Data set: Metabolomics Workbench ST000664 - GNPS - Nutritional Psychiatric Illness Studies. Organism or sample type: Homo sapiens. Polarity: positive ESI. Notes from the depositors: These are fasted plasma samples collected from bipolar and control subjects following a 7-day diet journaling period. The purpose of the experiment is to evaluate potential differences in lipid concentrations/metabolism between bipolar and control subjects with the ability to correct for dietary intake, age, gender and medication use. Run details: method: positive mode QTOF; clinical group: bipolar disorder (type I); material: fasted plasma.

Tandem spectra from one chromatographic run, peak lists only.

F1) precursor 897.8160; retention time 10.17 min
* 575.502(653)
* 576.505(995)
* 597.486(281)
* 598.490(547)
* 599.502(575)
* 600.504(996)
* 601.517(312)
* 602.521(604)
* 624.505(365)
* 880.743(999)

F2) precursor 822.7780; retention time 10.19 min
* 522.459(320)
* 523.466(565)
* 524.475(753)
* 525.478(713)
* 548.475(786)
* 549.479(999)
* 550.491(295)
* 551.494(348)
* 576.506(562)
* 577.509(854)

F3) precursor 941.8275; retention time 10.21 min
* 59.062(92)
* 575.497(122)
* 601.517(79)
* 603.529(98)
* 604.530(126)
* 627.524(125)
* 628.544(158)
* 630.562(106)
* 880.758(75)
* 924.767(999)

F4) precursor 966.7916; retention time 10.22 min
* 59.063(38)
* 429.373(164)
* 430.377(249)
* 431.384(70)
* 445.367(54)
* 446.370(44)
* 488.432(96)
* 489.435(91)
* 577.518(30)
* 966.801(999)

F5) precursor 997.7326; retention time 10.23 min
* 116.968(56)
* 142.124(31)
* 195.035(999)
* 575.506(47)
* 631.457(26)
* 650.509(29)
* 651.517(24)
* 877.724(38)
* 937.724(72)
* 997.745(875)

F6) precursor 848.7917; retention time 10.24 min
* 548.474(400)
* 549.481(667)
* 550.489(842)
* 551.493(888)
* 574.490(764)
* 575.494(999)
* 576.505(593)
* 577.509(683)
* 602.520(327)
* 603.524(423)

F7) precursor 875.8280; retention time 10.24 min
* 575.497(346)
* 576.504(708)
* 577.508(999)
* 578.512(793)
* 600.505(324)
* 601.509(663)
* 602.513(612)
* 603.523(157)
* 604.528(133)
* 858.751(619)

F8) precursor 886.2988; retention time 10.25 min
* 580.824(48)
* 581.835(607)
* 582.836(56)
* 588.507(52)
* 589.515(39)
* 590.523(38)
* 613.891(325)
* 867.827(77)
* 877.723(170)
* 886.294(999)

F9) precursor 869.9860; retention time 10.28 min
* 571.488(813)
* 572.580(690)
* 575.514(762)
* 597.477(554)
* 598.598(666)
* 599.492(999)
* 811.593(646)
* 811.618(904)
* 852.708(596)
* 855.792(531)

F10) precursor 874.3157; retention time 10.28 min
* 574.491(268)
* 575.501(581)
* 576.505(999)
* 577.510(429)
* 578.521(181)
* 599.502(315)
* 600.505(780)
* 601.511(335)
* 856.745(287)
* 857.747(234)

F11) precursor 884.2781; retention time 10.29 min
* 563.506(981)
* 575.505(494)
* 576.509(637)
* 577.507(476)
* 599.500(400)
* 600.508(387)
* 601.509(381)
* 866.824(805)
* 867.746(394)
* 884.282(999)

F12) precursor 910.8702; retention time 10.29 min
* 563.503(224)
* 589.515(814)
* 599.498(191)
* 601.514(276)
* 611.504(236)
* 612.608(185)
* 613.521(240)
* 625.517(264)
* 892.839(999)
* 893.753(552)

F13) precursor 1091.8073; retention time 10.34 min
* 116.969(25)
* 195.037(188)
* 237.083(999)
* 854.744(16)
* 886.777(16)
* 903.739(154)
* 903.783(19)
* 927.729(26)
* 996.514(16)
* 1091.823(234)

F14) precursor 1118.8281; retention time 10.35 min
* 116.969(27)
* 195.036(217)
* 237.083(999)
* 238.087(191)
* 549.472(25)
* 822.740(33)
* 848.760(63)
* 878.728(90)
* 892.772(25)
* 1118.812(114)

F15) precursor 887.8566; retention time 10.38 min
* 587.502(269)
* 588.505(533)
* 589.517(540)
* 590.520(999)
* 592.535(85)
* 599.501(212)
* 600.505(460)
* 601.517(231)
* 602.521(501)
* 870.760(440)

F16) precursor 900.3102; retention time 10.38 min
* 577.517(528)
* 578.521(999)
* 579.524(254)
* 599.500(300)
* 600.506(663)
* 601.514(437)
* 602.520(600)
* 603.527(233)
* 626.520(411)
* 882.759(441)

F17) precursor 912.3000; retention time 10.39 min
* 589.512(159)
* 599.500(347)
* 601.517(152)
* 607.851(296)
* 608.854(223)
* 611.877(174)
* 613.516(202)
* 615.534(655)
* 895.767(331)
* 912.311(999)

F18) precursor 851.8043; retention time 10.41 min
* 550.491(232)
* 551.495(497)
* 552.500(513)
* 553.509(410)
* 554.511(292)
* 576.506(496)
* 577.510(999)
* 578.513(885)
* 579.524(245)
* 580.527(204)

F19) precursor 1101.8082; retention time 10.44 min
* 116.967(73)
* 134.975(24)
* 195.036(979)
* 874.790(34)
* 879.736(77)
* 906.737(128)
* 906.787(46)
* 907.758(373)
* 907.816(29)
* 1101.795(999)

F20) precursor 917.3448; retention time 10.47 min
* 59.063(13)
* 610.893(21)
* 611.879(153)
* 612.884(999)
* 613.891(738)
* 614.895(93)
* 914.398(18)
* 917.342(875)

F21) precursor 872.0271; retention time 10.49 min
* 563.500(999)
* 565.515(281)
* 572.579(414)
* 574.591(491)
* 575.507(960)
* 577.521(577)
* 589.516(661)
* 599.490(246)
* 603.534(572)
* 854.732(286)

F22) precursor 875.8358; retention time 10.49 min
* 575.501(704)
* 576.504(913)
* 577.516(691)
* 578.519(820)
* 601.516(742)
* 602.520(999)
* 603.536(101)
* 604.535(225)
* 840.750(90)
* 858.760(475)

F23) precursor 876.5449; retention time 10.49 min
* 575.503(387)
* 576.506(956)
* 577.511(988)
* 578.521(883)
* 579.525(733)
* 601.518(345)
* 602.521(999)
* 603.524(931)
* 605.540(85)
* 859.764(274)

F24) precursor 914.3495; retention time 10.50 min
* 577.511(25)
* 608.855(94)
* 609.866(890)
* 610.873(999)
* 611.878(755)
* 612.884(438)
* 613.891(173)
* 614.894(26)
* 895.871(48)
* 896.874(26)

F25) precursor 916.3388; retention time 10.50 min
* 59.063(42)
* 609.869(9)
* 610.872(94)
* 611.878(798)
* 612.885(736)
* 613.891(315)
* 614.894(39)
* 913.395(12)
* 916.336(999)

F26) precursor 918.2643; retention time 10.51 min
* 611.888(32)
* 612.885(226)
* 613.890(999)
* 614.897(219)
* 615.896(14)
* 915.398(18)

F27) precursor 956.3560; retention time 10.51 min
* 59.063(59)
* 100.113(28)
* 576.503(5)
* 601.529(5)
* 612.888(16)
* 613.891(66)
* 614.895(18)
* 953.293(12)
* 956.354(999)

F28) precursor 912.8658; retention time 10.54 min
* 264.268(152)
* 591.534(653)
* 609.862(141)
* 610.868(128)
* 613.516(168)
* 614.622(171)
* 625.518(154)
* 632.632(148)
* 894.860(999)
* 895.775(196)

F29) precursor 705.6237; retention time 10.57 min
* 59.063(310)
* 184.077(65)
* 189.163(65)
* 193.196(62)
* 243.213(99)
* 257.229(127)
* 259.242(140)
* 287.272(118)
* 369.352(683)
* 705.628(999)

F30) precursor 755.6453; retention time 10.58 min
* 59.062(321)
* 161.133(21)
* 369.337(145)
* 369.359(97)
* 482.460(147)
* 696.554(66)
* 696.587(199)
* 720.676(45)
* 755.642(999)

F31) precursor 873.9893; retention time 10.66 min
* 573.485(156)
* 574.495(217)
* 574.587(290)
* 575.504(998)
* 576.508(999)
* 577.518(648)
* 599.511(352)
* 600.504(798)
* 601.519(688)
* 856.747(542)

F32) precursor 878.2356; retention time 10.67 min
* 575.503(51)
* 576.508(98)
* 577.518(657)
* 578.521(999)
* 579.528(208)
* 580.536(87)
* 603.534(437)
* 604.537(786)
* 605.544(117)
* 860.778(55)

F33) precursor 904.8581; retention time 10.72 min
* 601.517(61)
* 602.521(231)
* 603.529(498)
* 604.537(877)
* 605.541(999)
* 606.553(208)
* 607.556(240)
* 630.549(49)
* 631.557(70)
* 887.794(135)

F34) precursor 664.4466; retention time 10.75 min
* 189.161(16)
* 243.214(27)
* 313.290(41)
* 369.349(999)
* 495.252(52)
* 496.266(52)
* 552.325(55)
* 608.387(43)
* 629.532(15)
* 647.538(44)

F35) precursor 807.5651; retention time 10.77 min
* 184.073(35)
* 319.194(193)
* 337.206(36)
* 369.351(266)
* 370.358(18)
* 379.217(105)
* 380.221(20)
* 747.555(999)
* 748.562(120)
* 807.576(360)

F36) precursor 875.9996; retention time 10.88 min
* 575.499(461)
* 576.506(919)
* 577.516(487)
* 578.518(726)
* 601.515(464)
* 602.520(999)
* 602.622(34)
* 603.534(105)
* 604.537(89)
* 858.763(132)

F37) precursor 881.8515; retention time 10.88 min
* 552.506(85)
* 577.519(89)
* 578.521(451)
* 579.523(885)
* 580.531(999)
* 581.539(787)
* 582.542(627)
* 606.552(451)
* 607.555(921)
* 608.560(820)

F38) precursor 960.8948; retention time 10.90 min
* 100.113(66)
* 175.075(26)
* 415.358(52)
* 441.371(43)
* 645.521(116)
* 673.515(156)
* 693.651(14)
* 737.641(999)
* 925.786(34)
* 943.805(550)

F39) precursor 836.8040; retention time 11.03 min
* 184.074(28)
* 537.521(503)
* 549.485(25)
* 551.499(71)
* 563.537(999)
* 565.550(53)
* 577.516(169)
* 591.564(34)
* 819.778(160)
* 836.798(505)

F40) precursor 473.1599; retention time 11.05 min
* 116.969(135)
* 134.978(29)
* 152.988(13)
* 195.036(713)
* 237.083(999)
* 279.094(85)
* 473.159(186)

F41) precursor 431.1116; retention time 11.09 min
* 116.968(157)
* 134.978(32)
* 152.988(13)
* 195.036(701)
* 237.083(999)
* 431.111(98)

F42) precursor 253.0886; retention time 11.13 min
* 59.063(454)
* 88.937(29)
* 114.952(25)
* 116.968(691)
* 134.979(60)
* 150.954(10)
* 152.990(26)
* 195.036(999)
* 253.089(141)

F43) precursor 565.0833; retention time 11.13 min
* 116.968(25)
* 159.018(12)
* 195.035(218)
* 252.956(15)
* 268.951(36)
* 310.996(48)
* 329.007(130)
* 353.049(22)
* 371.055(999)
* 565.078(74)

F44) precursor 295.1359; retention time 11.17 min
* 59.063(15)
* 88.937(11)
* 114.954(13)
* 116.968(559)
* 134.978(61)
* 152.989(15)
* 195.035(956)
* 196.039(11)
* 237.083(999)
* 295.137(54)

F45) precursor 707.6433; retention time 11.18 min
* 59.062(443)
* 184.068(75)
* 647.559(23)
* 647.589(210)
* 648.565(70)
* 648.586(69)
* 690.702(24)
* 707.641(999)

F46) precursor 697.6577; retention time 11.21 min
* 59.063(301)
* 175.153(43)
* 329.247(51)
* 370.366(50)
* 397.383(565)
* 398.387(999)
* 582.540(111)
* 600.472(55)
* 680.418(59)
* 697.662(862)

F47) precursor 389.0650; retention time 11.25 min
* 116.968(255)
* 134.979(32)
* 152.989(16)
* 195.037(999)
* 329.008(18)
* 371.055(208)
* 389.064(70)

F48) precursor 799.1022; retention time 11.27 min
* 217.019(614)
* 393.043(31)
* 411.047(999)
* 587.057(40)
* 605.076(343)
* 799.100(205)

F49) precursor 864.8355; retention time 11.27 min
* 563.538(172)
* 565.555(657)
* 577.521(164)
* 579.530(51)
* 591.567(999)
* 593.590(74)
* 619.602(41)
* 806.567(36)
* 847.806(122)
* 864.830(876)

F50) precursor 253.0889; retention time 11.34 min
* 59.063(428)
* 88.937(27)
* 114.952(24)
* 116.968(666)
* 134.978(61)
* 152.990(22)
* 193.002(13)
* 195.036(999)
* 253.089(112)

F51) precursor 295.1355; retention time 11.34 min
* 59.063(11)
* 114.953(14)
* 116.968(525)
* 134.978(64)
* 152.990(23)
* 195.036(937)
* 237.084(999)
* 295.138(45)

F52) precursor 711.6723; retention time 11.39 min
* 59.063(546)
* 217.020(18)
* 369.344(33)
* 369.363(38)
* 370.357(23)
* 578.529(22)
* 676.626(24)
* 694.465(18)
* 694.675(42)
* 711.670(999)

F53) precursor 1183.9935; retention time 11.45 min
* 429.370(801)
* 430.385(29)
* 445.369(265)
* 485.414(18)
* 503.419(34)
* 602.507(14)
* 884.773(21)
* 1125.952(13)
* 1167.053(11)
* 1183.992(999)

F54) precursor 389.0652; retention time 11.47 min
* 116.968(272)
* 134.979(40)
* 152.989(23)
* 195.036(999)
* 329.011(15)
* 371.053(202)
* 389.065(64)

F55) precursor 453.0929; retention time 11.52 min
* 217.019(333)
* 258.251(10)
* 259.065(999)
* 259.157(17)
* 277.070(13)
* 453.095(245)

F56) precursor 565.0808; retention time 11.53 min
* 116.969(28)
* 195.036(201)
* 268.952(29)
* 295.001(13)
* 310.996(35)
* 329.006(125)
* 353.038(29)
* 371.054(999)
* 565.080(79)

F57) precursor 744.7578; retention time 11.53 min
* 279.237(39)
* 298.272(38)
* 447.492(491)
* 447.518(34)
* 464.535(41)
* 603.531(94)
* 615.615(47)
* 727.566(39)
* 727.732(999)
* 744.756(978)

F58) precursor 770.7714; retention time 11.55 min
* 97.102(29)
* 184.071(39)
* 296.256(31)
* 447.494(40)
* 473.497(41)
* 473.513(36)
* 475.526(271)
* 492.554(87)
* 753.751(838)
* 770.773(999)

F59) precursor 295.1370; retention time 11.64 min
* 59.062(13)
* 114.952(15)
* 116.968(553)
* 134.979(65)
* 152.989(25)
* 195.037(999)
* 196.040(11)
* 237.083(993)
* 295.135(53)

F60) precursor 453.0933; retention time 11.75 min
* 217.018(311)
* 217.105(11)
* 259.065(999)
* 335.052(12)
* 392.975(19)
* 453.094(353)

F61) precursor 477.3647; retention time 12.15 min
* 59.063(521)
* 195.035(251)
* 217.016(60)
* 223.023(61)
* 241.102(41)
* 283.228(130)
* 314.983(62)
* 417.057(192)
* 460.281(210)
* 477.367(999)

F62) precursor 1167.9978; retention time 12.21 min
* 429.372(999)
* 430.378(21)
* 445.366(312)
* 503.419(41)
* 721.628(12)
* 1109.942(15)
* 1167.995(694)

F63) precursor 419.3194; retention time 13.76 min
* 71.087(201)
* 85.103(140)
* 127.148(163)
* 149.024(999)
* 195.035(231)
* 275.165(155)
* 293.176(138)
* 314.987(467)
* 332.998(103)
* 419.314(954)

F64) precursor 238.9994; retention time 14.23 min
* 59.051(78)
* 80.949(64)
* 105.034(239)
* 116.968(564)
* 117.971(185)
* 163.075(397)
* 180.978(109)
* 196.039(172)
* 197.042(456)
* 239.000(999)

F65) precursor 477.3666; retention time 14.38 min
* 59.063(489)
* 195.035(240)
* 217.015(143)
* 263.024(105)
* 283.224(100)
* 416.978(112)
* 417.004(96)
* 417.056(167)
* 460.280(160)
* 477.367(999)

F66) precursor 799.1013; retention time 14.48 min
* 217.018(587)
* 393.033(27)
* 411.046(999)
* 587.061(51)
* 605.075(298)
* 781.087(12)
* 799.104(168)

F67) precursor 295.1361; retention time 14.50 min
* 59.063(15)
* 88.937(11)
* 114.952(14)
* 116.968(540)
* 134.979(61)
* 152.989(23)
* 195.036(983)
* 237.083(999)
* 295.135(39)

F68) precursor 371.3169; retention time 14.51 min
* 59.063(278)
* 116.968(474)
* 184.857(54)
* 195.035(999)
* 268.261(59)
* 268.949(129)
* 293.006(47)
* 311.000(157)
* 329.007(215)
* 353.040(102)

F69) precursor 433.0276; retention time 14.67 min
* 195.035(177)
* 196.038(63)
* 217.019(138)
* 237.081(63)
* 238.089(78)
* 239.000(999)
* 239.088(144)
* 314.986(99)
* 345.061(80)
* 433.030(366)

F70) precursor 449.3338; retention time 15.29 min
* 59.063(887)
* 116.967(30)
* 195.035(94)
* 196.038(29)
* 197.040(34)
* 239.000(28)
* 254.091(26)
* 344.954(24)
* 388.975(29)
* 449.339(999)

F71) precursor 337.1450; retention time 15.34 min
* 59.063(308)
* 116.968(31)
* 195.036(47)
* 201.046(238)
* 216.960(47)
* 232.980(76)
* 276.951(58)
* 277.027(97)
* 279.093(999)
* 337.144(350)

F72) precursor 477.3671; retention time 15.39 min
* 59.063(510)
* 195.036(209)
* 217.017(120)
* 283.221(145)
* 314.977(99)
* 356.939(77)
* 416.963(119)
* 417.055(192)
* 460.283(142)
* 477.373(999)

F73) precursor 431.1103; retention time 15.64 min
* 116.968(153)
* 134.978(31)
* 152.989(11)
* 195.036(664)
* 237.083(999)
* 431.111(97)

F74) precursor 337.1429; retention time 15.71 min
* 59.063(328)
* 195.035(57)
* 201.046(193)
* 216.949(51)
* 232.983(56)
* 238.086(36)
* 276.955(48)
* 277.028(91)
* 279.093(999)
* 337.145(335)

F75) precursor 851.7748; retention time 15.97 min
* 59.062(63)
* 551.493(75)
* 552.506(140)
* 577.524(137)
* 578.522(216)
* 747.839(46)
* 786.612(53)
* 800.632(46)
* 816.668(177)
* 851.780(999)

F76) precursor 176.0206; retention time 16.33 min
* 54.988(84)
* 56.967(32)
* 58.067(33)
* 71.954(64)
* 97.993(23)
* 98.976(999)
* 116.986(31)
* 118.087(320)
* 158.013(556)
* 176.020(52)

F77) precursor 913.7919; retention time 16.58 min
* 59.063(39)
* 913.796(999)

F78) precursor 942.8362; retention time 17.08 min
* 59.063(41)
* 882.547(13)
* 882.922(7)
* 942.832(999)

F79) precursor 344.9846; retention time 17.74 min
* 59.063(22)
* 104.993(263)
* 180.978(58)
* 181.015(69)
* 199.025(41)
* 225.005(31)
* 262.981(999)
* 263.016(35)
* 328.082(72)
* 344.984(816)

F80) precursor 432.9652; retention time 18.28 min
* 98.979(77)
* 216.952(107)
* 256.963(833)
* 274.971(140)
* 310.886(82)
* 372.945(67)
* 374.936(150)
* 414.952(999)
* 414.985(204)
* 432.968(126)

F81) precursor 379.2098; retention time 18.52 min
* 154.934(83)
* 172.942(104)
* 196.943(106)
* 214.953(999)
* 232.963(110)
* 256.963(310)
* 256.999(141)
* 258.964(402)
* 274.974(72)
* 319.000(93)
